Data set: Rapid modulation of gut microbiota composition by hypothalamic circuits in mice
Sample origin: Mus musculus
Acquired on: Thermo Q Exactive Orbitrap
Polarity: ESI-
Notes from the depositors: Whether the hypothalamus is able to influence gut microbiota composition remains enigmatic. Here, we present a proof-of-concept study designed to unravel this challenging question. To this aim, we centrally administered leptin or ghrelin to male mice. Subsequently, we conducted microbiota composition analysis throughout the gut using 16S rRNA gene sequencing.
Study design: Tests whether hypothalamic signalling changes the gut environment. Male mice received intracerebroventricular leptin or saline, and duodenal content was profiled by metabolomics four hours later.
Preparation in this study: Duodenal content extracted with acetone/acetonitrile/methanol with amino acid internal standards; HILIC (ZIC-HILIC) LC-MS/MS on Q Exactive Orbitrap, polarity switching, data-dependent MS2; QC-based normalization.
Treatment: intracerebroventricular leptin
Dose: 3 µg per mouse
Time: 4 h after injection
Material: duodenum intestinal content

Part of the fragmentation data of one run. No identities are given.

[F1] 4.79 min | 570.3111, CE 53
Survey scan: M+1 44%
peak_mz: [79.958, 91.993, 124.009, 125.883, 144.869, 184.228, 570.317]
relInt: [1000, 222, 546, 57, 56, 50, 129]

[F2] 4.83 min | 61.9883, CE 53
peak_mz: [61.988]
relInt: [1000]

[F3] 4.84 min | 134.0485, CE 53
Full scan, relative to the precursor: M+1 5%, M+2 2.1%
peak_mz: [65.014, 90.011, 91.990, 92.026, 107.038, 134.049]
relInt: [56, 50, 65, 181, 458, 1000]

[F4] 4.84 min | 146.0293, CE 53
peak_mz: [55.926, 91.988, 91.993, 108.887]
relInt: [341, 409, 1000, 404]

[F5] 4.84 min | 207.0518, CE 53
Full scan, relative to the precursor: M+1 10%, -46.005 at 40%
peak_mz: [54.965, 72.993, 91.988, 91.993, 158.144]
relInt: [453, 621, 986, 1000, 707]

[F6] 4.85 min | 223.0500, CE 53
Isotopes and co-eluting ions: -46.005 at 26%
peak_mz: [53.929, 58.030, 79.958, 83.069, 91.991, 94.094, 144.929, 183.822]
relInt: [406, 967, 521, 449, 1000, 530, 522, 505]

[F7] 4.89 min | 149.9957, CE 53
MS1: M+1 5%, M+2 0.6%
peak_mz: [75.054, 91.991, 106.898, 149.996]
relInt: [313, 556, 298, 1000]

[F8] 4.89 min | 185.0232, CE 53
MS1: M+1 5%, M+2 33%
peak_mz: [68.996, 91.989, 178.178]
relInt: [1000, 818, 214]

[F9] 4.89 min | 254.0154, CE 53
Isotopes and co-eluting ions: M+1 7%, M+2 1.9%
peak_mz: [61.988]
relInt: [1000]

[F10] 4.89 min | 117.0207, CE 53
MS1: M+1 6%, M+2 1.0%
peak_mz: [60.085, 73.030, 90.011, 91.988, 99.010, 117.021]
relInt: [37, 1000, 54, 48, 84, 210]

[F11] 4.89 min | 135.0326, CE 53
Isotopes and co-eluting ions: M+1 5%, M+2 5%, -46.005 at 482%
peak_mz: [65.015, 66.010, 89.025, 91.991, 92.026, 110.948, 135.033]
relInt: [424, 125, 107, 474, 1000, 92, 813]

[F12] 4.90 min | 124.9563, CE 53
peak_mz: [79.958, 86.033, 90.896, 96.961]
relInt: [123, 111, 84, 1000]

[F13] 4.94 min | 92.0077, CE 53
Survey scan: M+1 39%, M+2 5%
peak_mz: [51.800, 60.174, 60.385, 64.860, 70.493, 71.383, 82.741, 85.459, 88.306]
relInt: [850, 1000, 853, 843, 912, 952, 846, 901, 903]

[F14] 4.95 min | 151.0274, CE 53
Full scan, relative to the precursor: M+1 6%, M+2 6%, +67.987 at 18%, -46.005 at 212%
peak_mz: [64.903, 65.999, 91.987, 91.992, 108.022, 151.027]
relInt: [84, 150, 108, 282, 641, 1000]

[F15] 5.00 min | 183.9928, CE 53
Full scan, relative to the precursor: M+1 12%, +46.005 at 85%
peak_mz: [54.035, 68.996, 69.999, 91.990, 92.946, 112.987, 113.990, 169.064, 169.077]
relInt: [45, 1000, 515, 60, 58, 60, 211, 61, 49]

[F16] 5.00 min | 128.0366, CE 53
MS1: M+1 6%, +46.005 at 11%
peak_mz: [51.282, 57.063, 102.748, 113.649, 128.037]
relInt: [149, 151, 225, 162, 1000]

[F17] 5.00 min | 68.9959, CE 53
peak_mz: [53.896, 55.866, 57.432, 60.799, 60.808, 65.667]
relInt: [806, 1000, 902, 821, 908, 855]

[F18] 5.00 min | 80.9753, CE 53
peak_mz: [50.828, 61.409, 72.936, 75.505]
relInt: [798, 1000, 917, 977]

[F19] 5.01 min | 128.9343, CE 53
peak_mz: [53.520, 77.326, 84.944, 91.993, 121.107, 124.794]
relInt: [163, 152, 1000, 266, 163, 169]

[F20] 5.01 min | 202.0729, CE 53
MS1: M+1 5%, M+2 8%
peak_mz: [63.104, 91.991, 94.350, 202.074]
relInt: [358, 753, 494, 1000]

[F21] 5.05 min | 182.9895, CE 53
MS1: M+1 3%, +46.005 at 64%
peak_mz: [68.996, 112.987]
relInt: [1000, 231]

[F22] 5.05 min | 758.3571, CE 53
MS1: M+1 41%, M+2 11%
peak_mz: [79.958, 80.966, 106.982, 124.009, 514.285]
relInt: [1000, 158, 101, 45, 687]

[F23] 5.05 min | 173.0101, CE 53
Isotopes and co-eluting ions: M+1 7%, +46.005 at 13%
peak_mz: [85.030, 91.992, 105.003, 106.877]
relInt: [1000, 313, 290, 395]

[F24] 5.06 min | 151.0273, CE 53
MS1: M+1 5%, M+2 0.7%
peak_mz: [51.001, 54.891, 64.889, 65.999, 91.989, 91.994, 108.022, 108.897, 109.018, 109.025]
relInt: [138, 185, 156, 204, 315, 347, 443, 188, 197, 1000]

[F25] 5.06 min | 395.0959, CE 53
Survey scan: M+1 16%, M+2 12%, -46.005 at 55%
peak_mz: [65.999, 74.960, 91.992, 108.022, 126.033, 151.028, 155.019, 222.220, 275.802, 324.984]
relInt: [110, 64, 320, 609, 100, 1000, 73, 82, 86, 91]

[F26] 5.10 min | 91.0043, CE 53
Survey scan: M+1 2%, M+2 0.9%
peak_mz: [53.765, 63.802, 66.462, 89.302]
relInt: [951, 1000, 854, 984]

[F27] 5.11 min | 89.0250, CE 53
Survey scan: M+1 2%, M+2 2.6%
peak_mz: [51.858, 57.557, 71.014, 73.532, 73.963, 85.500, 89.025]
relInt: [21, 18, 33, 23, 27, 19, 1000]

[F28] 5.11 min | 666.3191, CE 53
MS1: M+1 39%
peak_mz: [79.958, 80.966, 91.990, 106.982, 124.009, 514.285]
relInt: [1000, 167, 60, 105, 40, 681]

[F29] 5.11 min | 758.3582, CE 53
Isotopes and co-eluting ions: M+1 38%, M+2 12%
peak_mz: [79.958, 80.966, 91.993, 106.982, 124.009, 514.284, 515.288]
relInt: [1000, 146, 31, 107, 43, 190, 489]

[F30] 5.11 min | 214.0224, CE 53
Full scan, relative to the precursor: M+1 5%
peak_mz: [61.988, 68.012, 91.989, 108.022, 151.028, 155.015, 196.963]
relInt: [1000, 55, 67, 151, 215, 60, 60]

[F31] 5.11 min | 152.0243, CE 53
peak_mz: [65.999, 67.002, 77.972, 91.992, 108.022, 109.019, 109.025, 127.036, 145.969]
relInt: [170, 195, 126, 366, 317, 272, 1000, 164, 128]

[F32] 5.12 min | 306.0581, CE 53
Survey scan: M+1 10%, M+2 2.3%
peak_mz: [61.988, 69.985, 105.137, 186.964, 201.103]
relInt: [1000, 58, 51, 52, 54]

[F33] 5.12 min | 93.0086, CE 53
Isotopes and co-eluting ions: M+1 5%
peak_mz: [55.927, 65.015, 65.999, 75.084, 93.010]
relInt: [182, 719, 359, 248, 1000]

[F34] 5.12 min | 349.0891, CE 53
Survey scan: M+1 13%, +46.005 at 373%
peak_mz: [54.891, 75.009, 90.917, 91.988, 91.993, 105.021, 133.028, 157.896]
relInt: [311, 385, 391, 644, 810, 1000, 389, 349]

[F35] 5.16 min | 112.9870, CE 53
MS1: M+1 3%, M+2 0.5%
peak_mz: [68.996, 112.987]
relInt: [1000, 39]

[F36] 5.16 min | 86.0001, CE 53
peak_mz: [57.151, 73.784, 86.000]
relInt: [76, 78, 1000]

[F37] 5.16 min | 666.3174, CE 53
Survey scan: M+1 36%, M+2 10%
peak_mz: [79.958, 80.966, 106.982, 124.009, 514.285, 666.316]
relInt: [1000, 154, 101, 38, 629, 34]

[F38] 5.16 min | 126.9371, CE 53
peak_mz: [62.609, 74.646, 80.966, 82.947]
relInt: [159, 179, 223, 1000]

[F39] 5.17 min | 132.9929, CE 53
peak_mz: [68.996, 79.873, 86.069, 91.992, 109.023, 112.987]
relInt: [1000, 107, 93, 377, 94, 153]

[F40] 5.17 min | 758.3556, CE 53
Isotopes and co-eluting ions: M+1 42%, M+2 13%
peak_mz: [79.958, 80.966, 91.992, 106.983, 124.009, 514.286, 515.288]
relInt: [1000, 127, 116, 80, 43, 188, 536]

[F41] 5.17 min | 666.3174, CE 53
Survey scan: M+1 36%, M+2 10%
peak_mz: [79.958, 80.966, 91.992, 106.982, 124.009, 514.284, 515.288]
relInt: [1000, 172, 34, 80, 59, 157, 608]

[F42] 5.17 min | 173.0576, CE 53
peak_mz: [58.030, 85.030, 91.992, 169.136]
relInt: [917, 1000, 517, 298]

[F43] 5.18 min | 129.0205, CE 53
peak_mz: [50.839, 63.331, 84.944, 90.764, 92.153, 103.499, 104.756, 108.997]
relInt: [477, 424, 1000, 543, 490, 626, 527, 566]

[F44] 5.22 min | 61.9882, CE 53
peak_mz: [61.988]
relInt: [1000]

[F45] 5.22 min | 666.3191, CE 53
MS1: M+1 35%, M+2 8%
peak_mz: [79.958, 80.958, 80.966, 91.988, 91.995, 106.982, 514.285, 515.288]
relInt: [1000, 30, 167, 42, 33, 104, 109, 557]

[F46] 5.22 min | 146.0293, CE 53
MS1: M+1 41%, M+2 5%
peak_mz: [50.041, 61.989, 91.992, 129.051]
relInt: [550, 589, 1000, 690]

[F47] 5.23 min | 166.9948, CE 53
peak_mz: [52.934, 68.996, 91.989, 91.995, 138.928]
relInt: [199, 1000, 948, 465, 274]

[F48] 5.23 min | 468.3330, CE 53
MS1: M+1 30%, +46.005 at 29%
peak_mz: [70.952, 79.664, 81.295, 91.275, 111.641, 137.387, 229.372, 383.915]
relInt: [848, 1000, 929, 841, 956, 920, 918, 941]

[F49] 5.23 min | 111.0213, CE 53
peak_mz: [54.278, 58.733, 61.453, 67.311, 69.073, 84.242, 92.138, 98.806, 111.022]
relInt: [712, 736, 734, 760, 856, 990, 918, 849, 1000]

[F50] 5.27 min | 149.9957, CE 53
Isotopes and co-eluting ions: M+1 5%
peak_mz: [69.046, 74.982, 106.006, 126.958, 149.996]
relInt: [365, 360, 978, 406, 1000]

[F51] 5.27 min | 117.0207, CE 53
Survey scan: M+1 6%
peak_mz: [73.030, 91.989, 91.994, 99.010, 117.021]
relInt: [1000, 77, 104, 78, 247]

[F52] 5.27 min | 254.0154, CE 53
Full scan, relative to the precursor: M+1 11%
peak_mz: [61.988, 91.990, 118.026, 130.830, 135.137, 193.797]
relInt: [1000, 259, 72, 64, 68, 81]

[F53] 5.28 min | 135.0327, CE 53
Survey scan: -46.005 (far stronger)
peak_mz: [65.015, 89.025, 91.992, 92.026, 135.033]
relInt: [503, 540, 540, 1000, 802]

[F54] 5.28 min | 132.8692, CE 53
peak_mz: [68.996, 91.992, 106.116, 112.988, 132.869]
relInt: [1000, 542, 119, 178, 324]

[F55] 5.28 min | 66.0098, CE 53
peak_mz: [59.089, 66.010]
relInt: [18, 1000]

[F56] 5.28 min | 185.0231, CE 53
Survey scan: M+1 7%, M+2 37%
peak_mz: [57.860, 68.173, 68.996, 76.035, 91.991, 146.710, 177.623]
relInt: [171, 189, 1000, 190, 311, 283, 218]

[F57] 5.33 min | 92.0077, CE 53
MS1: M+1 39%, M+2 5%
peak_mz: [57.434, 57.870, 69.715, 70.885, 71.849, 80.484, 88.315]
relInt: [864, 1000, 895, 949, 957, 853, 939]

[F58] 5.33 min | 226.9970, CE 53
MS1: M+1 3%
peak_mz: [56.029, 71.014, 99.010, 112.990]
relInt: [568, 847, 983, 1000]

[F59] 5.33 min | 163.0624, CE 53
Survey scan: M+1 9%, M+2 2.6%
peak_mz: [71.014, 118.994, 136.108]
relInt: [1000, 298, 269]

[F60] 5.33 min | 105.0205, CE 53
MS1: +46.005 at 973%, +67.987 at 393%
peak_mz: [72.993, 75.009, 91.989, 91.994, 105.020]
relInt: [392, 371, 186, 174, 1000]

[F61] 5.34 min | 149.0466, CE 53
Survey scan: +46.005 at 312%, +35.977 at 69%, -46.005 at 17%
peak_mz: [51.625, 58.607, 73.472, 90.413, 91.989, 91.994, 116.505, 120.824]
relInt: [427, 446, 439, 443, 1000, 567, 425, 599]

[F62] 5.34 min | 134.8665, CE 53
peak_mz: [65.014, 91.991, 92.026, 134.867]
relInt: [285, 241, 576, 1000]

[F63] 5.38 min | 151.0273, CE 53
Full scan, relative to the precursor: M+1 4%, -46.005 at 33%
peak_mz: [65.999, 82.072, 91.990, 108.022, 108.933, 151.027]
relInt: [231, 79, 400, 754, 85, 1000]
